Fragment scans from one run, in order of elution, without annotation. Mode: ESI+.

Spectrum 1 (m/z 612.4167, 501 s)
{"Mz": [117.095,175.135,313.201,389.250,612.415], "abundance": [5,2,2,2,100]}

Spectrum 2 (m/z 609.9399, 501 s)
{"Mz": [117.093,175.137], "abundance": [70,100]}

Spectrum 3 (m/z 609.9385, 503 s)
{"Mz": [117.095,233.179], "abundance": [100,61]}

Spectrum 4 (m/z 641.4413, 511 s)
{"Mz": [87.048,117.095,175.136,332.100,641.438], "abundance": [3,9,3,4,100]}

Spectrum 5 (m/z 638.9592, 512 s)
{"Mz": [117.094,175.139,447.288,496.340,637.433], "abundance": [76,100,40,39,43]}

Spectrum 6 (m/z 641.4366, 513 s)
{"Mz": [117.096,175.134,389.261,641.437], "abundance": [5,2,2,100]}

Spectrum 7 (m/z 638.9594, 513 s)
{"Mz": [117.096,175.137,637.433], "abundance": [95,100,67]}

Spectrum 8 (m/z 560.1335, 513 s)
{"Mz": [184.893,225.068,226.070,301.066,357.071,358.072,557.693,560.134], "abundance": [9,8,6,9,11,14,6,100]}

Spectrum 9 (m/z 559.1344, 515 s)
{"Mz": [73.051,223.067,224.069,225.057,226.046,227.045,268.999,285.016,286.016,287.007,299.061,300.063,301.064,355.072,356.078,357.069,559.134], "abundance": [5,26,4,11,5,9,4,7,6,13,6,11,11,11,10,30,100]}

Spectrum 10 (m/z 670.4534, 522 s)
{"Mz": [117.096,175.135,186.127,233.177,507.440,670.459], "abundance": [6,5,3,3,3,100]}

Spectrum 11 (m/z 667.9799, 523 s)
{"Mz": [117.096,175.137], "abundance": [85,100]}

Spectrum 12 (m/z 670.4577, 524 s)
{"Mz": [87.048,117.095,157.129,175.137,176.139,233.180,389.252,447.293,507.434,670.457], "abundance": [2,7,2,5,2,2,2,2,2,100]}

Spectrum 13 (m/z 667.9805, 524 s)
{"Mz": [81.037,117.096,171.017,175.136,233.178,291.221,313.201], "abundance": [34,100,25,58,49,26,33]}

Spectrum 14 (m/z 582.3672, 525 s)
{"Mz": [87.049,559.365,582.372], "abundance": [13,9,100]}

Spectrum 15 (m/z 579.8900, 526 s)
{"Mz": [87.050,184.892,559.369,559.867], "abundance": [100,20,47,30]}

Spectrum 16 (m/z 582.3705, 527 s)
{"Mz": [87.049,559.372,559.874,582.370], "abundance": [13,9,7,100]}

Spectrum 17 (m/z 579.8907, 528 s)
{"Mz": [87.048,117.096,559.366], "abundance": [100,24,22]}

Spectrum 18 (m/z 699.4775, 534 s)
{"Mz": [117.096,133.092,175.137,184.076,233.179,696.475,699.478], "abundance": [8,3,3,4,4,6,100]}

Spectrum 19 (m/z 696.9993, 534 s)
{"Mz": [117.095,175.131,233.179,482.320,505.341], "abundance": [100,72,45,36,35]}

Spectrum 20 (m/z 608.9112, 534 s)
{"Mz": [87.048,175.136,588.378,606.359,606.398], "abundance": [100,17,26,22,18]}

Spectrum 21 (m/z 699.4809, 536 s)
{"Mz": [81.036,117.096,157.108,175.138,184.082,223.068,233.180,355.069,359.035,679.458,696.223,696.481,696.723,699.480], "abundance": [2,5,2,2,2,2,5,3,2,2,3,2,2,100]}

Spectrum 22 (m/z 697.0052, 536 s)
{"Mz": [117.096,175.135,186.128,215.146,233.180,311.293,389.247,429.283,621.423], "abundance": [100,33,23,23,39,27,16,19,16]}

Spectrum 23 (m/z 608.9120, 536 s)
{"Mz": [87.049,117.095,588.383,588.885], "abundance": [100,35,63,27]}

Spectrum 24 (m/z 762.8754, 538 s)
{"Mz": [87.049,99.087,108.091,115.079,117.095,133.092,157.123,175.137,186.127,215.151,233.174,351.226,389.250,409.271,438.291,447.297,467.312,467.810,496.333,525.350,525.860,554.876,563.375,583.399,612.924,621.419,679.454,737.503], "abundance": [37,39,46,36,37,30,36,96,31,47,28,40,64,100,41,69,70,46,45,48,49,44,63,59,32,66,66,58]}

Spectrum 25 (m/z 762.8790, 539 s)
{"Mz": [87.049,115.078,117.095,157.127,175.135,186.125,233.175,244.169,313.199,371.244,380.249,389.249,409.268,409.770,438.288,438.794,447.297,467.313,467.812,496.333,505.340,525.352,554.381,563.376,621.419,679.463,680.466,737.492], "abundance": [53,54,87,53,100,58,59,35,35,38,67,68,63,39,77,41,79,79,47,76,46,90,56,46,80,66,42,59]}

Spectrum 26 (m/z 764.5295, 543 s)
{"Mz": [87.048,99.084,117.095,157.109,157.125,175.137,380.246,389.254,409.267,409.772,438.291,447.294,467.311,496.340,496.838,505.338,525.352,525.856,545.375,554.372,583.394,612.416,621.431,622.424,679.458,680.461,737.503,764.529], "abundance": [7,12,17,7,7,23,11,10,11,9,14,14,21,13,9,11,14,8,7,11,11,7,10,8,9,8,11,100]}

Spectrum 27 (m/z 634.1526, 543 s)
{"Mz": [87.049,168.063,223.069,224.069,225.066,226.067,227.040,285.014,286.015,287.011,299.064,300.066,301.061,302.059,355.069,356.070,357.069,358.070,359.067,361.029,362.028,372.107,373.103,374.101,496.332,545.379,631.399,634.149], "abundance": [11,8,26,18,47,10,8,11,20,32,17,16,36,12,18,34,68,50,24,12,11,12,12,12,10,8,9,100]}

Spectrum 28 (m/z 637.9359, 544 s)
{"Mz": [87.048,88.052,117.096,175.139,341.197,617.407,621.420,635.150,636.157], "abundance": [100,13,15,28,17,28,13,95,45]}

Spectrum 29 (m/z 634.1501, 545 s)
{"Mz": [87.049,91.062,167.060,223.067,224.067,225.064,227.039,285.008,286.015,287.011,288.009,299.066,300.062,301.060,302.061,355.074,356.075,357.072,358.073,359.069,360.034,361.027,362.028,373.104,374.096,432.085,631.394,634.157], "abundance": [32,11,12,29,19,45,16,12,17,28,15,33,29,31,12,20,36,59,36,24,11,20,14,21,15,11,10,100]}

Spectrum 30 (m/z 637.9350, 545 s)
{"Mz": [87.049,117.096,157.128,203.130,261.174,341.200,475.295,533.330,617.408,617.924,634.157,635.093,635.149,636.154,637.935], "abundance": [66,11,6,13,7,6,7,8,17,11,9,11,100,47,12]}

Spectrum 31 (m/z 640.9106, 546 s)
{"Mz": [87.049,117.093,203.136,261.174,341.202,359.210,417.248,617.402,617.921,637.441,637.689,637.934,638.146,638.186,639.169,640.914], "abundance": [22,3,3,3,3,4,4,8,6,11,7,9,5,4,4,100]}

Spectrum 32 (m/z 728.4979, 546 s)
{"Mz": [87.050,99.086,117.096,157.106,175.136,177.113,233.182,244.174,255.162,429.288,679.459,728.501], "abundance": [2,3,8,3,7,2,7,3,3,4,2,100]}

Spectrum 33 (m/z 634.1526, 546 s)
{"Mz": [73.052,87.049,223.067,224.067,225.063,226.049,227.046,285.014,286.013,287.013,288.013,299.068,300.064,301.063,302.062,355.074,356.073,357.070,358.068,359.032,359.074,360.030,361.031,362.031,373.098,374.102,432.087,634.149], "abundance": [10,16,40,20,32,14,11,13,19,27,15,19,24,27,21,27,46,58,54,9,20,11,21,17,10,17,11,100]}

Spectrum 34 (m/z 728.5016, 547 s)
{"Mz": [115.079,117.095,157.127,175.137,186.129,233.178,291.221,313.200,331.218,371.238,389.257,447.290,563.377,679.456,728.500], "abundance": [3,10,2,10,5,5,2,2,2,2,3,2,4,2,100]}

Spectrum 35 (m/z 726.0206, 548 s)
{"Mz": [115.079,117.095,175.137,186.127,233.179,243.165,255.159,429.278,447.291,621.414], "abundance": [27,100,99,50,20,21,35,22,19,20]}

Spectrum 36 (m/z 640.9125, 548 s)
{"Mz": [87.049,203.129,617.407,617.903,618.417,618.918,637.429,637.691,637.935,640.912], "abundance": [35,10,9,6,8,5,10,22,8,100]}

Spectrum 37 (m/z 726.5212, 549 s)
{"Mz": [87.048,101.101,115.080,117.096,159.143,175.138,177.120,186.129,215.147,233.179,291.218,313.205,389.251,447.293,448.294,505.327,563.379,621.416,679.453], "abundance": [23,12,13,100,14,54,19,24,20,43,20,14,18,16,14,18,17,20,13]}

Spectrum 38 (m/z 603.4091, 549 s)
{"Mz": [601.450,603.412], "abundance": [6,100]}

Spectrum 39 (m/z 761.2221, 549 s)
{"Mz": [117.095,157.105,157.127,175.137,233.178,331.210,380.250,389.251,409.270,409.777,438.288,438.795,447.292,467.313,467.813,496.336,496.833,505.337,506.342,525.355,525.860,554.376,563.376,583.390,621.420,680.470,737.501,738.510], "abundance": [68,47,58,82,33,31,56,91,90,32,100,42,89,77,46,90,32,66,32,77,46,59,51,44,55,32,45,39]}

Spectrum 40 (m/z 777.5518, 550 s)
{"Mz": [87.050,99.084,117.095,157.128,159.144,175.136,186.129,215.150,223.070,233.178,244.168,355.074,371.104,389.254,433.280,438.290,447.288,461.299,467.317,489.320,491.303,505.330,525.353,563.377,583.898,606.417,679.457,693.992], "abundance": [24,19,35,25,21,41,23,20,19,37,22,47,31,20,22,21,21,18,28,27,21,32,30,24,18,18,18,100]}

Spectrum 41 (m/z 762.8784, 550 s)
{"Mz": [115.080,117.096,157.127,175.137,186.130,233.181,313.202,380.247,389.253,409.269,438.291,438.795,447.294,467.314,467.810,496.331,496.832,505.339,506.340,525.356,525.854,554.378,563.376,583.394,621.425,679.462,737.499,738.505], "abundance": [42,91,90,85,45,51,39,39,87,60,100,36,78,92,43,60,41,43,40,57,35,43,76,37,64,98,76,35]}

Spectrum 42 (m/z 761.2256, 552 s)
{"Mz": [99.085,115.079,117.095,175.136,186.127,313.201,380.251,389.251,409.273,409.772,438.291,438.791,447.298,467.311,467.817,468.317,496.336,496.830,505.336,525.354,525.861,554.372,554.872,583.393,621.422,679.457,737.501,738.510], "abundance": [51,30,100,63,28,26,38,56,75,52,80,35,73,75,34,32,53,32,82,48,27,37,33,34,48,65,51,30]}

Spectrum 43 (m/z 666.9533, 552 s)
{"Mz": [87.048,117.099,175.139,203.133,233.177,646.927,663.451,664.434], "abundance": [100,35,24,46,22,26,45,33]}

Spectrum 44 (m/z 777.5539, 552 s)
{"Mz": [99.084,108.090,117.096,157.124,175.136,215.161,233.177,299.060,355.071,402.259,402.759,409.271,431.280,433.276,438.788,460.304,467.310,467.816,491.328,496.324,518.346,547.368,563.379,583.400,621.411,693.990,694.985,737.499], "abundance": [46,23,62,36,46,24,32,28,38,27,21,25,39,29,31,26,22,21,24,24,39,22,30,31,23,100,30,42]}

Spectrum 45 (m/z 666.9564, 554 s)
{"Mz": [87.049,88.050,117.094,145.095,157.125,200.124,203.132,233.176,261.174,341.192,505.359,617.397,646.427,646.927,663.449,664.430], "abundance": [100,14,17,9,12,12,17,9,14,9,9,10,27,17,12,10]}

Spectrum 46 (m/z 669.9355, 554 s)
{"Mz": [87.048,108.089,117.096,175.136,203.132,233.182,261.176,341.201,431.287,467.310,507.938,541.359,554.877,555.348,646.429,646.930,669.932], "abundance": [26,3,7,3,8,3,3,3,3,4,3,3,3,3,7,5,100]}

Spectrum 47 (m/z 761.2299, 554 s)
{"Mz": [117.095,157.126,175.135,186.126,233.178,380.255,389.253,409.270,409.772,438.291,438.791,447.295,467.311,467.815,496.334,496.835,505.338,525.352,525.852,554.377,563.377,621.419,679.461,737.499,738.504,757.517,758.026,758.518], "abundance": [58,35,60,37,42,37,48,68,31,69,35,73,81,58,99,48,66,39,40,37,41,44,59,75,33,94,100,37]}

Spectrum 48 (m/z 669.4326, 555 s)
{"Mz": [87.049,99.083,175.138,203.132,261.172,367.224,371.240,417.256,421.242,438.287,475.296,487.322,533.340,563.369,646.435,646.933,647.427,648.437,669.433], "abundance": [21,4,5,5,4,2,3,3,2,3,2,2,2,2,2,6,3,2,100]}

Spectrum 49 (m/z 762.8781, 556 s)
{"Mz": [87.049,117.095,157.108,157.124,175.137,186.128,215.148,233.177,380.249,389.252,409.271,438.292,438.791,447.296,467.314,496.334,496.828,505.330,525.354,554.377,554.881,563.377,612.419,621.419,679.460,680.466,737.504,738.505], "abundance": [32,100,41,36,76,91,41,46,39,67,68,75,29,81,88,65,37,59,43,50,37,57,28,78,61,44,77,34]}

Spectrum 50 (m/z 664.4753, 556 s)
{"Mz": [81.038,87.048,115.079,117.095,157.126,175.137,203.132,359.206,475.292,504.333,662.441,662.948], "abundance": [20,100,14,24,13,32,25,15,13,14,17,20]}

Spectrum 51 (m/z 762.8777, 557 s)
{"Mz": [99.085,108.091,117.095,157.127,175.138,186.128,233.178,331.213,371.247,380.249,389.252,409.269,409.771,438.291,438.790,447.294,467.312,467.813,496.333,496.834,505.340,525.353,554.369,563.381,621.417,679.459,737.499,759.520], "abundance": [54,51,84,63,96,65,68,39,46,49,77,85,66,77,59,80,68,47,90,60,100,86,46,71,78,97,56,41]}

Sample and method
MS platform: impact
Run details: method: LC-MS C18 positive ESI, maXis Impact; run type: blank
MassIVE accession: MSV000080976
